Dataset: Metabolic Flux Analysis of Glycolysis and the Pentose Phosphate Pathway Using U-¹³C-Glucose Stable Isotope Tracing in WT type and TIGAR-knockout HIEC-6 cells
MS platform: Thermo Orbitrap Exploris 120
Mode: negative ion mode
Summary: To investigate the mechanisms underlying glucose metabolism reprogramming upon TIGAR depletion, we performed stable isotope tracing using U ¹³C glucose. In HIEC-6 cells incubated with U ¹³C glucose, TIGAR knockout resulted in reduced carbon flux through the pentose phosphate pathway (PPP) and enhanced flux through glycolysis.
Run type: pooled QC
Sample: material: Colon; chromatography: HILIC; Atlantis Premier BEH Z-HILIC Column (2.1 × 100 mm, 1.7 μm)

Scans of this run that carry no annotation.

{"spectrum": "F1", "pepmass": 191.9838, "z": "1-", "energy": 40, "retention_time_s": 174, "moz": [59.0139, 61.9887, 132.9711, 144.0611, 146.8638, 176.9603], "RelativeIntensity": [100, 7, 14, 5, 6, 11]}

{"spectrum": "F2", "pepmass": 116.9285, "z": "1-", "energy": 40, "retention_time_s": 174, "moz": [66.0097, 74.0249, 90.0098, 100.9260], "RelativeIntensity": [9, 8, 56, 100]}

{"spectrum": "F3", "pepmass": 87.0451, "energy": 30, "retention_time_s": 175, "moz": [52.5309, 87.0452], "RelativeIntensity": [43, 100]}

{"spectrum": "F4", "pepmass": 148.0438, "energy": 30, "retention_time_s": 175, "moz": [88.0410, 97.1735, 148.0459], "RelativeIntensity": [71, 78, 100]}

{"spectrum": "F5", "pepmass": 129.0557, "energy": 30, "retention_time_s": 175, "moz": [81.6791, 101.4389, 129.0562], "RelativeIntensity": [30, 40, 100]}

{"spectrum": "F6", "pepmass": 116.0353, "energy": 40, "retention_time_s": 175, "moz": [99.9259, 110.1019, 116.0353], "RelativeIntensity": [100, 5, 8]}

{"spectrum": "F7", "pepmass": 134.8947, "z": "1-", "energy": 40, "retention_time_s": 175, "moz": [66.0098, 93.0207, 99.9258, 108.0314, 134.8947], "RelativeIntensity": [2, 1, 5, 1, 100]}

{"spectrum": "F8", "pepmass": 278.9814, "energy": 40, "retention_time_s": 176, "moz": [100.9337, 116.9292, 126.9501, 154.9445, 201.0712, 202.0545, 202.0788, 203.0871, 212.9504, 242.9597], "RelativeIntensity": [44, 9, 5, 11, 37, 4, 100, 96, 8, 9]}

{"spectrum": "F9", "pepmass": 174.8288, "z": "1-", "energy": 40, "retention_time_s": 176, "moz": [59.0137, 85.0405, 87.0841, 93.0933, 108.9907, 115.9553, 156.9447, 174.8286], "RelativeIntensity": [7, 4, 4, 4, 6, 5, 4, 100]}

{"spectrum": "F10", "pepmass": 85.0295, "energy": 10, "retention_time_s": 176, "moz": [57.9934, 85.0296], "RelativeIntensity": [14, 100]}

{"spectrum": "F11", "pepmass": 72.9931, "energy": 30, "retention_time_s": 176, "moz": [63.7198, 72.9932], "RelativeIntensity": [43, 100]}

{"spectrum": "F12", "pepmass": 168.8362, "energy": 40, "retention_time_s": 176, "moz": [166.1256, 168.8362], "RelativeIntensity": [2, 100]}

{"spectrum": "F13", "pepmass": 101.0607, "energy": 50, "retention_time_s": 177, "moz": [99.9259, 100.9265, 100.9335, 100.9460, 101.0243, 101.0607], "RelativeIntensity": [13, 20, 58, 55, 10, 100]}

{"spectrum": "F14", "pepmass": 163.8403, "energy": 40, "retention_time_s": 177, "moz": [51.9965, 61.9884, 72.0092, 93.0207, 147.0456, 163.8405], "RelativeIntensity": [3, 3, 8, 3, 22, 100]}

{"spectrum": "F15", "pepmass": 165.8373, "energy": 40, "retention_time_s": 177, "moz": [79.9574, 80.9171, 165.8374], "RelativeIntensity": [5, 3, 100]}

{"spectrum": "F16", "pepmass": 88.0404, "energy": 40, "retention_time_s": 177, "moz": [67.4643, 88.0405], "RelativeIntensity": [9, 100]}

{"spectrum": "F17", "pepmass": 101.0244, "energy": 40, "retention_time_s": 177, "moz": [100.9259, 100.9340, 100.9462, 101.0244, 101.0609], "RelativeIntensity": [24, 50, 46, 8, 100]}

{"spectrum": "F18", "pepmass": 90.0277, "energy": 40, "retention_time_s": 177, "moz": [67.5975, 83.1712, 86.7289, 90.0278], "RelativeIntensity": [3, 3, 3, 100]}

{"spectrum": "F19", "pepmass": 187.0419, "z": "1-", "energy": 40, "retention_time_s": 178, "moz": [89.0248, 115.0209, 127.8732, 128.8722, 133.8269, 157.0320, 167.0271, 187.0422], "RelativeIntensity": [5, 88, 8, 6, 5, 5, 6, 100]}

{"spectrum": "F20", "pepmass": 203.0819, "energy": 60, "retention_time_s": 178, "moz": [59.0139, 78.0076, 201.0719], "RelativeIntensity": [100, 9, 76]}

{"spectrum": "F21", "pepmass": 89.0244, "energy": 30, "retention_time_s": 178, "moz": [71.0139, 87.0087, 89.0244], "RelativeIntensity": [1, 1, 100]}

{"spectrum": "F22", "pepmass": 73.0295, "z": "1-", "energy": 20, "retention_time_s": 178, "moz": [51.3822, 55.5617], "RelativeIntensity": [100, 94]}

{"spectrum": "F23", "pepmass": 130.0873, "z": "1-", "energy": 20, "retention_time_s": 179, "moz": [86.0248, 130.0874], "RelativeIntensity": [1, 100]}

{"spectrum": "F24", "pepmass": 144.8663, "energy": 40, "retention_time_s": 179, "moz": [66.0098, 71.0502, 100.9259, 100.9539, 117.0204, 144.8664], "RelativeIntensity": [16, 9, 13, 9, 8, 100]}

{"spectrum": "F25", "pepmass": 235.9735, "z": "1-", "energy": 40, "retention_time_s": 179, "moz": [59.0139, 60.0172, 89.9783, 116.9287, 133.9680, 177.9578, 192.9848, 201.0717, 202.0788, 203.0869], "RelativeIntensity": [100, 7, 3, 13, 6, 6, 2, 5, 16, 14]}

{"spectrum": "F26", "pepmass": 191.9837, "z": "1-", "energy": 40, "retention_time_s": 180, "moz": [59.0138, 88.9806, 132.9705, 139.9915, 146.8633, 176.9606], "RelativeIntensity": [100, 4, 17, 4, 5, 8]}

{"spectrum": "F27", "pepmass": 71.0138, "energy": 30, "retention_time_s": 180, "moz": [50.6105, 54.7353, 71.0140], "RelativeIntensity": [19, 19, 100]}

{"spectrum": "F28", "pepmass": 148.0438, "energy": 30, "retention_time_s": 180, "moz": [61.9885, 117.8496, 148.0406], "RelativeIntensity": [100, 82, 98]}

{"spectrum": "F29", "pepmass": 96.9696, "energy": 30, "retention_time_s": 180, "moz": [64.1445, 78.9592, 94.1951, 96.9698], "RelativeIntensity": [26, 100, 30, 61]}

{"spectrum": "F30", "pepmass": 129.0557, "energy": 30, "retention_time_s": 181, "moz": [58.9885, 123.0794, 129.0560], "RelativeIntensity": [22, 24, 100]}

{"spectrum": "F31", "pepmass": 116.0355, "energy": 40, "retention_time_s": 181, "moz": [99.9258], "RelativeIntensity": [100]}

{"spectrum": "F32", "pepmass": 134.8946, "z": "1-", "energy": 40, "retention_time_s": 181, "moz": [66.0098, 93.0208, 99.9258, 108.0317, 134.8947], "RelativeIntensity": [4, 2, 4, 2, 100]}

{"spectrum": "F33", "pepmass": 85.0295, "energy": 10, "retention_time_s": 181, "moz": [57.9935, 85.0297], "RelativeIntensity": [20, 100]}

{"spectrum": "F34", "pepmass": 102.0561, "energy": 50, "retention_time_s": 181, "moz": [51.0578, 102.0566], "RelativeIntensity": [65, 100]}

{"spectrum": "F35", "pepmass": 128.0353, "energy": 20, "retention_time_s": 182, "moz": [58.9892, 128.0354], "RelativeIntensity": [2, 100]}

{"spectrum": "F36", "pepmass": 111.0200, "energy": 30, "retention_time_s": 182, "moz": [110.9763, 111.0001, 111.0204, 111.0309], "RelativeIntensity": [10, 8, 100, 19]}

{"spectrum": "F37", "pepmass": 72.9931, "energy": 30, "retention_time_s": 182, "moz": [55.7706, 72.9931], "RelativeIntensity": [43, 100]}

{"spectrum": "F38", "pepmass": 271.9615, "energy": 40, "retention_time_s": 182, "moz": [61.9885, 94.9115, 95.9186, 106.9189, 110.9056, 162.9621, 164.9765, 201.0718, 202.0788, 203.0871, 208.9658, 229.9316, 271.9635], "RelativeIntensity": [100, 2, 3, 9, 65, 3, 3, 16, 54, 50, 4, 3, 6]}

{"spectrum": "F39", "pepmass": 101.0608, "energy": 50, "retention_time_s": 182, "moz": [83.9309, 101.0608], "RelativeIntensity": [29, 100]}

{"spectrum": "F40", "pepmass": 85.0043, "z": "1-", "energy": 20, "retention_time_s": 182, "moz": [54.6722], "RelativeIntensity": [100]}

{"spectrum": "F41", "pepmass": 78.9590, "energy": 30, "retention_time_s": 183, "moz": [78.9190, 78.9593, 79.0177], "RelativeIntensity": [100, 24, 72]}

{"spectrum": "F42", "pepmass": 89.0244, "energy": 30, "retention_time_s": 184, "moz": [71.0140, 87.0087, 89.0244], "RelativeIntensity": [2, 1, 100]}

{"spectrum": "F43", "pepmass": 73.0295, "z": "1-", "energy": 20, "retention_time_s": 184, "moz": [53.3610, 59.0872, 60.6502], "RelativeIntensity": [92, 86, 100]}

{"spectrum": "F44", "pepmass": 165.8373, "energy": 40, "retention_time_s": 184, "moz": [61.9885, 79.9575, 80.9168, 85.1142, 135.1438, 165.8376], "RelativeIntensity": [3, 4, 2, 2, 2, 100]}

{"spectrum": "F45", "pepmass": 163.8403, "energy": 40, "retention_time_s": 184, "moz": [72.0091, 105.8647, 112.1195, 145.0493, 147.0453, 152.0953, 163.8404], "RelativeIntensity": [7, 2, 2, 2, 13, 2, 100]}

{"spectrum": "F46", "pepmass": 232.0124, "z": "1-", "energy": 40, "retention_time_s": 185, "moz": [59.0140, 98.9626, 116.9492, 183.1892, 188.0243, 201.0714, 202.0788, 203.0869], "RelativeIntensity": [9, 7, 31, 4, 8, 37, 100, 97]}

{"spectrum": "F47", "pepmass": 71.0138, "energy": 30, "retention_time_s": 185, "moz": [65.4197, 71.0142], "RelativeIntensity": [36, 100]}

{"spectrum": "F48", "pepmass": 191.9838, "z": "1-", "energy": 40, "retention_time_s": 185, "moz": [59.0138, 61.9883, 83.0475, 132.8658, 132.9710, 146.8633, 176.9605], "RelativeIntensity": [100, 4, 4, 4, 12, 7, 7]}

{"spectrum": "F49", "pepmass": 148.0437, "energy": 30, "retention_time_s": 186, "moz": [79.7244, 97.9166], "RelativeIntensity": [100, 87]}

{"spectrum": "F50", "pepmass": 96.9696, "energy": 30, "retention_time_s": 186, "moz": [78.9593, 96.9697], "RelativeIntensity": [100, 85]}

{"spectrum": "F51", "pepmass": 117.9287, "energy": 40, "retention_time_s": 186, "moz": [66.0097, 74.0249, 90.0096, 100.9259, 117.9286], "RelativeIntensity": [3, 2, 8, 18, 100]}

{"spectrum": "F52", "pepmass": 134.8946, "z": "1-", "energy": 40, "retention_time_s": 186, "moz": [66.0098, 93.0209, 99.9259, 108.0317, 134.8948], "RelativeIntensity": [2, 1, 4, 1, 100]}

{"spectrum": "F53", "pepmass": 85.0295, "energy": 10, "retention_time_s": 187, "moz": [57.9933, 85.0296], "RelativeIntensity": [31, 100]}

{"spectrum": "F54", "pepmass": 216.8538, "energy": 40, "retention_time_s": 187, "moz": [59.0139, 61.9886, 80.9173, 99.9259, 116.9288, 132.9818, 174.9928, 199.8513, 201.0714, 202.0788, 203.0869, 216.8540], "RelativeIntensity": [100, 6, 2, 2, 44, 2, 29, 58, 16, 38, 35, 41]}

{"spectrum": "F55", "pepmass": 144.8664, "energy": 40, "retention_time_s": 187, "moz": [66.0098, 67.9395, 71.0503, 100.9259, 107.0056, 117.0209, 118.0158, 144.8664], "RelativeIntensity": [26, 5, 10, 10, 4, 5, 5, 100]}

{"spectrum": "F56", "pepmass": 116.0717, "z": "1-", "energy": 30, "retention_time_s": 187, "moz": [99.9259, 116.0718], "RelativeIntensity": [2, 100]}

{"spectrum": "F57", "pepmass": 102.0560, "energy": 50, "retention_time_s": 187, "moz": [67.1319, 88.7159, 89.6537, 100.3038], "RelativeIntensity": [91, 100, 89, 90]}

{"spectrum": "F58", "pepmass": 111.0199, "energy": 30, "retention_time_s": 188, "moz": [54.2340, 62.8418, 100.2366, 111.0203], "RelativeIntensity": [9, 8, 8, 100]}

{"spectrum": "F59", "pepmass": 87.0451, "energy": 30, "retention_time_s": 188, "moz": [51.9804, 64.9941, 87.0455], "RelativeIntensity": [20, 24, 100]}

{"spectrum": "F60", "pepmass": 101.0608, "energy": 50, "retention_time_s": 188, "moz": [55.0634, 101.0609], "RelativeIntensity": [7, 100]}

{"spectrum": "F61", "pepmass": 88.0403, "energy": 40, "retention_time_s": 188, "moz": [54.2390, 88.0405], "RelativeIntensity": [11, 100]}

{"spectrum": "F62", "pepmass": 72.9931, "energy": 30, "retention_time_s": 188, "moz": [72.9931, 73.0295], "RelativeIntensity": [4, 100]}

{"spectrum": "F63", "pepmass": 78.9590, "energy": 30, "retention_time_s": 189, "moz": [68.0245, 73.1342, 78.9594], "RelativeIntensity": [27, 25, 100]}

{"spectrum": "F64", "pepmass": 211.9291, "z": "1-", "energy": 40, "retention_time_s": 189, "moz": [59.0139, 64.9704, 105.9153, 108.9261, 152.9161, 167.9295, 167.9415, 169.9094, 185.9407, 187.9194, 201.0711, 202.0788, 203.0872, 211.9294], "RelativeIntensity": [41, 4, 3, 23, 36, 19, 13, 11, 16, 5, 26, 100, 79, 8]}

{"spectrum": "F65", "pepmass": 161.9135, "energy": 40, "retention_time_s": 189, "moz": [66.0100, 76.0916, 99.9265, 115.9208, 117.9287, 118.9271, 143.9258, 161.9145], "RelativeIntensity": [4, 3, 4, 100, 41, 6, 6, 21]}

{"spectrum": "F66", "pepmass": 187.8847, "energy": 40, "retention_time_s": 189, "moz": [59.0143, 128.8716, 143.8829, 143.8950], "RelativeIntensity": [12, 100, 12, 64]}

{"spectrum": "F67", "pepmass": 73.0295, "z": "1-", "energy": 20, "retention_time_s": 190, "moz": [58.3581, 66.1709], "RelativeIntensity": [82, 100]}

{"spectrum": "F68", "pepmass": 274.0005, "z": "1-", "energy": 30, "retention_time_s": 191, "moz": [61.9883, 96.9697, 201.0715, 202.0788, 203.0872], "RelativeIntensity": [6, 6, 30, 100, 96]}

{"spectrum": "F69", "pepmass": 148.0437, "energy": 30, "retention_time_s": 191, "moz": [59.6007, 67.2346, 128.2497], "RelativeIntensity": [100, 98, 82]}

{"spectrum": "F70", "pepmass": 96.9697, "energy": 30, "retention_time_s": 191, "moz": [78.9591, 96.9698], "RelativeIntensity": [86, 100]}

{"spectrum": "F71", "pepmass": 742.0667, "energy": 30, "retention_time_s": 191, "moz": [59.9442, 76.0555, 123.8671, 135.9885, 201.0726, 202.0559, 202.0788, 203.0866, 331.8496], "RelativeIntensity": [5, 4, 5, 4, 30, 9, 100, 87, 4]}

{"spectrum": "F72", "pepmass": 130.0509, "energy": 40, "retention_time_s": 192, "moz": [84.0819], "RelativeIntensity": [100]}

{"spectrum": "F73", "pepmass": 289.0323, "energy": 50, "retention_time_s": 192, "moz": [59.0141, 78.9190, 80.9171, 175.8619, 201.0717, 202.0788, 203.0872, 229.8861], "RelativeIntensity": [6, 8, 15, 8, 35, 100, 95, 10]}

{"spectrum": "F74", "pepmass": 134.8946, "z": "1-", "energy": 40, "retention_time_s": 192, "moz": [66.0098, 93.0206, 99.9257, 108.0315, 134.8946], "RelativeIntensity": [3, 2, 4, 2, 100]}
